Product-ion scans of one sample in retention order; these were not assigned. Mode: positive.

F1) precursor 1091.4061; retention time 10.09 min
#m/z (Th)|Int.
75.979|24
92.033|30
153.061|28
216.931|147
216.957|55
283.107|69
303.319|58
306.178|37
384.154|42
387.156|26
387.197|120
415.197|101
431.230|42
459.224|77
520.090|37
544.278|34
637.171|42
691.346|34
693.331|63
719.342|31
737.349|84
738.210|60
886.983|34
957.850|34
974.339|41
1003.370|35
1047.384|138
1073.393|85
1086.387|31
1091.408|1000

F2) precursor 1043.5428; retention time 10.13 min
#m/z (Th)|Int.
120.081|59
150.091|73
188.183|41
211.875|42
242.921|41
308.128|46
332.159|51
376.178|52
417.248|156
530.294|71
575.310|44
677.363|138
705.359|88
723.367|132
882.431|55
981.514|54
999.522|215
1043.543|1000

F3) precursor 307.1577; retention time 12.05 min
#m/z (Th)|Int.
61.000|28
197.012|249
198.991|206
210.992|67
213.007|420
214.986|518
225.043|174
229.002|1000
230.981|75
232.996|157
239.058|138
241.038|139
247.012|179
255.053|108
257.033|233
275.044|47
283.087|58
307.157|120

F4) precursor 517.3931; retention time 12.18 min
#m/z (Th)|Int.
80.970|35
93.011|38
107.867|41
107.950|46
197.012|168
198.991|118
210.992|53
213.007|401
214.986|502
225.043|131
229.002|1000
230.982|62
232.997|135
239.059|117
241.037|111
247.013|146
248.992|48
255.054|88
257.034|156
303.319|124
517.394|117

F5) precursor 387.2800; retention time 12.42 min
#m/z (Th)|Int.
74.097|99
82.868|55
88.071|55
90.972|60
102.026|62
121.894|52
171.944|63
199.136|328
208.041|62
214.159|522
277.039|58
357.232|201
370.362|53
371.246|98
372.254|194
387.280|1000

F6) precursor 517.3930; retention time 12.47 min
#m/z (Th)|Int.
142.956|28
180.978|27
197.012|257
198.992|160
210.992|54
213.007|384
214.986|509
225.043|101
229.002|1000
230.981|80
231.019|40
232.997|158
239.060|80
241.038|116
247.013|213
248.991|30
255.053|116
257.033|186
283.084|31
303.314|43
303.349|44
359.121|34
448.032|28
512.515|28
517.390|230

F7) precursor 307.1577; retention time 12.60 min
#m/z (Th)|Int.
165.171|59
197.011|260
198.991|205
210.991|57
213.007|377
214.987|528
225.043|164
229.002|1000
230.980|88
232.997|134
239.059|185
241.038|173
247.013|226
255.053|151
257.033|185
275.044|64
303.344|63
307.155|90

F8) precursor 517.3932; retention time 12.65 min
#m/z (Th)|Int.
83.909|23
137.020|27
160.993|26
197.012|246
198.991|178
207.028|25
210.992|64
213.007|356
214.986|512
217.001|31
225.043|107
229.002|1000
230.981|71
232.997|127
239.059|125
241.037|96
247.012|177
248.990|60
252.018|35
255.054|159
257.033|197
517.393|253

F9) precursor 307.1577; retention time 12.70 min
#m/z (Th)|Int.
76.051|49
134.097|47
152.859|54
197.012|227
198.991|159
210.992|51
213.007|318
214.986|487
225.043|116
229.002|1000
230.981|92
232.997|168
239.060|93
241.038|119
247.012|192
255.054|138
257.033|190
303.329|132
307.159|132

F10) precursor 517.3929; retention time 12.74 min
#m/z (Th)|Int.
194.997|21
196.976|20
197.012|225
198.991|183
210.991|47
213.007|363
214.986|422
225.043|104
229.002|1000
230.981|59
232.997|139
239.058|116
241.039|82
247.012|156
248.990|41
255.054|97
257.034|143
303.321|34
517.394|149

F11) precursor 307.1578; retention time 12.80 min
#m/z (Th)|Int.
90.891|38
114.059|44
138.071|41
170.986|41
197.011|219
198.991|166
210.991|51
213.007|418
214.986|469
225.043|143
229.002|1000
230.981|113
232.997|146
239.059|96
241.038|136
247.013|163
248.991|73
255.053|118
257.033|158
303.326|84
307.156|109

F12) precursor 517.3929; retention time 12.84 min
#m/z (Th)|Int.
57.034|21
74.097|31
196.975|33
197.012|229
198.992|151
208.824|21
210.991|35
213.007|341
214.986|407
225.043|96
229.002|1000
229.028|42
230.980|83
232.996|173
239.059|136
241.038|93
247.012|180
248.992|49
252.018|37
255.053|84
257.033|140
291.937|22
293.037|21
306.363|20
332.135|23
517.394|202

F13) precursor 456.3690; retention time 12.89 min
#m/z (Th)|Int.
153.004|169
155.019|224
171.014|1000
179.056|78
197.066|374
290.017|52
353.084|55

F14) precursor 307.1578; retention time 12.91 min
#m/z (Th)|Int.
129.991|37
169.177|42
197.011|200
198.991|175
213.007|384
214.986|474
225.043|142
229.002|1000
230.980|100
232.996|121
239.060|89
241.037|119
247.013|165
252.018|39
255.054|127
257.033|196
303.336|63
307.156|62

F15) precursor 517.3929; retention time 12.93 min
#m/z (Th)|Int.
95.120|24
196.975|38
197.011|229
197.146|28
198.991|151
213.007|401
214.986|442
223.042|28
225.043|89
229.002|1000
230.981|95
231.018|24
232.996|148
239.058|121
241.039|113
247.013|158
248.991|39
252.016|33
255.054|107
257.033|184
274.875|24
278.069|32
517.393|227

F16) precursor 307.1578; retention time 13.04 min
#m/z (Th)|Int.
53.938|49
113.876|55
197.011|250
198.991|189
213.007|419
214.986|480
225.044|164
229.002|1000
232.997|139
239.060|102
241.039|129
247.013|160
255.053|112
257.033|210
303.327|121

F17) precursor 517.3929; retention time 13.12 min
#m/z (Th)|Int.
197.012|237
198.991|177
210.990|49
213.007|384
214.986|519
217.003|25
225.043|111
229.002|1000
230.981|78
231.020|25
232.997|147
239.059|116
241.038|100
247.012|155
248.992|49
252.018|24
255.054|110
257.033|167
275.043|21
517.392|168

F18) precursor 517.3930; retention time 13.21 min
#m/z (Th)|Int.
196.976|24
197.012|256
198.991|164
210.992|47
213.007|367
214.986|490
217.002|27
225.043|103
229.002|1000
230.981|78
232.997|132
239.059|122
241.038|121
247.012|161
248.992|43
252.018|23
255.054|117
257.033|168
267.091|23
517.393|194

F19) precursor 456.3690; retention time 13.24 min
#m/z (Th)|Int.
85.050|45
153.004|178
155.020|168
171.014|1000
179.057|71
180.871|45
181.073|66
197.067|328
234.155|49
303.316|98
333.273|48

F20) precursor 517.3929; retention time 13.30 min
#m/z (Th)|Int.
194.997|24
196.977|22
197.012|246
198.991|180
210.991|48
213.007|364
214.986|477
217.145|56
225.043|91
229.002|1000
230.982|64
231.018|24
232.997|141
239.058|98
241.038|95
247.012|153
248.992|45
255.053|108
257.033|147
517.392|150

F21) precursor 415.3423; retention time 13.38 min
#m/z (Th)|Int.
137.008|30
153.004|140
155.019|249
171.014|1000
179.056|37
194.030|34
197.066|211

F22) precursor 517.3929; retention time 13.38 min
#m/z (Th)|Int.
196.977|23
197.012|222
198.991|158
210.992|33
213.007|335
214.986|471
225.043|92
229.002|1000
230.981|74
232.996|143
238.001|21
239.059|121
241.038|109
247.012|150
248.992|53
252.018|30
255.054|113
257.033|173
275.043|29
517.393|174

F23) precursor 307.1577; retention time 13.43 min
#m/z (Th)|Int.
59.067|58
86.043|56
88.903|67
197.012|318
198.991|165
210.990|74
213.007|374
214.986|674
225.043|186
229.002|1000
239.058|104
241.037|110
247.011|177
248.992|85
255.053|139
257.032|236
279.867|73
307.156|114

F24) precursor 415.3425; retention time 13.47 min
#m/z (Th)|Int.
137.009|28
153.004|142
155.019|238
171.014|1000
179.056|38
181.070|21
194.031|26
197.066|236

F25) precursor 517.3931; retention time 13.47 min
#m/z (Th)|Int.
194.996|22
196.976|22
197.012|230
198.991|178
210.992|44
213.007|384
214.986|495
217.002|30
225.043|101
229.002|1000
230.981|69
231.017|23
232.997|140
239.059|110
241.038|107
247.012|185
248.991|50
255.054|145
257.033|177
275.044|23
517.393|212

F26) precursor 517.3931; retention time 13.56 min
#m/z (Th)|Int.
194.996|22
196.976|31
197.012|232
198.992|196
210.992|47
213.007|362
214.986|448
225.043|108
229.002|1000
229.028|38
230.981|73
231.016|21
232.997|140
236.022|23
239.059|146
241.038|112
247.012|169
248.992|55
252.018|21
255.053|100
257.033|157
275.044|26
278.068|24
517.390|225

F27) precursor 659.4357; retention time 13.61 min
#m/z (Th)|Int.
57.034|46
57.894|47
59.050|152
109.068|41
303.315|50
659.435|1000

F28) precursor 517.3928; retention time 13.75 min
#m/z (Th)|Int.
91.939|20
124.102|22
197.012|229
198.992|170
210.991|59
213.007|349
214.986|487
217.002|26
220.074|26
225.043|110
225.065|24
229.002|1000
230.982|86
232.997|142
239.058|101
241.038|86
247.013|140
248.993|27
255.053|111
257.033|158
303.335|31
517.392|159

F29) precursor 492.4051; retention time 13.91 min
#m/z (Th)|Int.
57.071|138
74.097|1000
220.221|111
220.243|124

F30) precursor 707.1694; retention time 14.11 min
#m/z (Th)|Int.
50.045|47
50.935|47
59.050|110
73.047|71
91.058|148
92.057|66
93.054|84
101.988|49
167.056|65
174.203|54
261.776|50
287.008|61
303.318|105
490.005|60
671.758|71
681.746|54
707.169|1000

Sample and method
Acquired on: Q Exactive HF
Preparation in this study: Methanol extract or standards injected on Kinetex C18 micro-flow column (150x1 mm) with water/acetonitrile 0.1% formic acid gradient; post-column ammonium acetate make-up and chymotrypsin infusion; Q Exactive HF, positive mode.
Sample: dose: 100 ug/mL; run type: standard; material: rivulariapeptolide 1155
Project: Native Metabolomics - Chymotrypsin Binding Validation Experiments
